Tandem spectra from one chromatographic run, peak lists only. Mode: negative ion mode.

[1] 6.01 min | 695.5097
383.0190:25
471.1614:50
695.5046:100

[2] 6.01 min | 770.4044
695.4898:50
695.5305:25
726.3707:25
740.3815:50
770.4026:100

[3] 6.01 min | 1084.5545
770.3753:17
962.9929:17
978.9742:17
1022.9785:34
1024.5160:17
1070.5553:17
1084.5635:100

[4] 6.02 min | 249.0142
59.0169:17
61.9873:100
62.9925:17
118.0515:6
177.0536:6

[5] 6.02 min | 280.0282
59.0115:20
61.9873:20
74.0242:40
75.0103:60
89.0220:80
116.0161:20
126.8998:20
129.0186:40
141.0145:20
159.0204:20
177.0312:20
182.9199:20
195.0590:100

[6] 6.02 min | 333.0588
78.9576:100
96.9688:6
152.9956:13
171.0091:86
188.9436:6

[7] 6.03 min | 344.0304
61.9851:67
74.0242:33
78.9564:33
100.0396:33
156.0259:33
164.0421:33
166.0838:33
171.0164:100
180.0634:33
188.9398:33
201.9641:33
202.0440:33
215.1401:33
284.2672:33

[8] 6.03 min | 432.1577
59.0169:100
118.0592:50
140.0317:50
156.0276:50
200.0517:50
275.0399:50
294.8905:50

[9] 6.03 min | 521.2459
118.0500:25
167.0758:25
200.0457:50
256.1283:100
259.0826:25
303.0611:25
341.9856:25
388.1122:25
477.2137:50
478.2302:25
521.2446:25

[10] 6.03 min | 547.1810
71.0090:15
89.0247:15
101.0286:31
119.0322:15
140.0367:15
161.0414:15
164.0367:100
179.0561:76
256.1238:15
263.0671:15
263.0808:15
428.2036:15
428.2298:15
464.9750:15
504.2197:31

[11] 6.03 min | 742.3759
118.0515:9
164.0403:9
698.3423:27
742.3786:100

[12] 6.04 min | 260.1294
61.9862:19
72.9941:19
74.0230:100
75.0261:47
96.0398:9
97.0394:9
118.0485:82
119.0582:47
128.0357:19
129.0314:19
130.0854:28
131.0905:28
140.0317:9
224.1021:9

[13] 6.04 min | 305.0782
59.0125:50
61.9895:7
62.9869:20
74.0230:87
100.0382:13
108.0428:7
118.0485:100
141.0095:7
141.0195:13
149.0139:7
164.0385:51
186.0173:13
208.9365:7

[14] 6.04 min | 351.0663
59.0169:100
74.0205:50
87.0065:50
100.0396:50
118.0515:50
164.0403:100
188.9340:100
188.9398:50
266.1460:50

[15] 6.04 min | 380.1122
41.9996:50
118.0500:100
123.0577:100
195.0551:50
214.0739:50

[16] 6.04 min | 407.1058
59.0104:50
118.0515:50
177.0331:100
195.0728:100

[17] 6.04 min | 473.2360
141.0128:5
145.0611:5
158.0933:18
167.0450:5
183.0796:5
211.1134:5
211.1297:9
229.1257:18
243.1419:5
287.1339:5
305.0163:5
314.1712:5
333.0565:5
347.9253:5
358.1503:5
383.8582:5
429.2044:100
430.1977:5

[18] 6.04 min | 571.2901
118.0515:20
158.0968:20
229.1194:20
239.1488:20
346.0539:40
367.9842:20
429.1841:20
451.1926:20
452.2498:20
466.0634:20
473.2224:40
528.0129:20
571.2881:100

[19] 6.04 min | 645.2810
259.0849:67
429.1986:33
557.2197:33
557.2363:33
571.2747:33
572.2860:33
601.2355:100
601.2734:100

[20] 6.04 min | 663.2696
203.0299:20
259.0826:20
619.2081:20
619.2571:20
645.2563:20
645.2885:20
663.2661:100

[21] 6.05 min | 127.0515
126.9141:100

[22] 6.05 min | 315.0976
59.0125:16
78.9576:100
110.0338:16
128.0309:16
152.9938:16
171.0017:33
180.0559:16
255.2318:16
271.0719:16
315.0959:33

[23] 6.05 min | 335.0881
74.0254:50
78.9551:25
86.0223:50
89.0061:25
107.0170:100
118.0531:100
134.0284:25
138.9878:25
152.9904:25
171.0036:25
177.0331:25
188.9321:75
195.0453:25
271.0626:25
294.9099:25
315.0834:25

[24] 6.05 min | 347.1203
74.0290:100
87.0051:50
89.0207:50
113.0373:100
118.0470:100
141.0762:50
155.0481:100
186.0806:50
188.9417:50
287.1006:50

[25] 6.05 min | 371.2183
59.0136:100
188.9379:100
195.0590:50
243.1703:100
309.0443:50
353.1896:50
371.2177:100

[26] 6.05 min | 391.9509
54.0349:20
59.0115:20
83.0151:20
100.0354:20
100.0452:40
119.0306:20
127.0851:60
153.0651:20
171.0734:100
241.9580:20
277.1249:20

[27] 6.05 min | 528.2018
59.0158:40
71.0149:20
89.0220:20
101.0201:20
113.0224:20
118.0515:20
119.0322:20
127.0518:20
145.0678:100
171.0771:40
179.0542:80
259.0872:20
385.0649:20
385.0898:20
422.0385:40

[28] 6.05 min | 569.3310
145.0611:33
309.1530:33
327.1922:33
337.1901:33
341.1805:100
450.1933:67
551.3181:33

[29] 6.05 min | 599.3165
118.0515:10
193.0956:20
473.9502:10
555.3208:10
599.3145:100

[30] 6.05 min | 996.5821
557.2662:100
557.2960:25
601.2906:100

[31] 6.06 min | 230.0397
61.9872:100
74.0289:7
109.0411:7
145.0643:10

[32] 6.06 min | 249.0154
59.0146:6
61.9872:100
62.9936:6
100.0353:6

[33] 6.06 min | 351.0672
59.0103:25
62.9925:75
74.0229:25
78.9588:25
100.0437:50
145.0542:25
161.0538:25
164.0383:100
180.0690:25
188.9338:25
188.9473:25
210.9907:25

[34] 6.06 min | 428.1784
114.0538:50
128.0340:50
155.0444:50
164.0347:100
167.0339:50
167.0448:100
185.0583:100
241.9577:100
242.1108:50
267.0910:50
285.9872:50
313.1183:50
354.1829:50
428.1800:100

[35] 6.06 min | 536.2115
154.0644:39
194.0515:19
200.0614:19
328.8970:19
357.1057:19
400.1542:19
415.1243:19
428.1771:19
449.1827:39
506.1774:19
506.2059:77
506.2217:19
536.2161:100

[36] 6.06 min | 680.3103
141.0628:4
164.0365:4
267.0956:8
284.1249:11
284.1367:4
301.1559:8
316.1091:4
328.1508:4
333.1536:8
341.1802:4
384.1745:19
385.1914:4
416.2358:4
428.1916:4
428.2207:19
504.2193:8
504.2446:19
548.2536:21
548.2799:15
555.9960:19
593.2511:4
593.2716:4
650.2696:8
650.2947:11
678.1488:4
680.3168:100

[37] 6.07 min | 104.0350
74.0217:100

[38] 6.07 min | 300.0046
42.9971:50
59.0103:50
74.0229:100
118.0499:100
154.9535:50
180.9487:100
198.9500:50
263.9839:100

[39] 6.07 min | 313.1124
84.0411:12
109.0425:23
118.0545:35
127.0470:46
145.0626:100
167.0394:23

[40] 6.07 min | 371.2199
59.0125:33
78.9601:67
83.0522:33
109.0352:33
145.0559:33
243.1723:67
267.0198:33
371.2147:100
371.2228:33

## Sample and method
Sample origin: Homo sapiens
Instrument: ABI Sciex 6600 TripleTOF
Preparation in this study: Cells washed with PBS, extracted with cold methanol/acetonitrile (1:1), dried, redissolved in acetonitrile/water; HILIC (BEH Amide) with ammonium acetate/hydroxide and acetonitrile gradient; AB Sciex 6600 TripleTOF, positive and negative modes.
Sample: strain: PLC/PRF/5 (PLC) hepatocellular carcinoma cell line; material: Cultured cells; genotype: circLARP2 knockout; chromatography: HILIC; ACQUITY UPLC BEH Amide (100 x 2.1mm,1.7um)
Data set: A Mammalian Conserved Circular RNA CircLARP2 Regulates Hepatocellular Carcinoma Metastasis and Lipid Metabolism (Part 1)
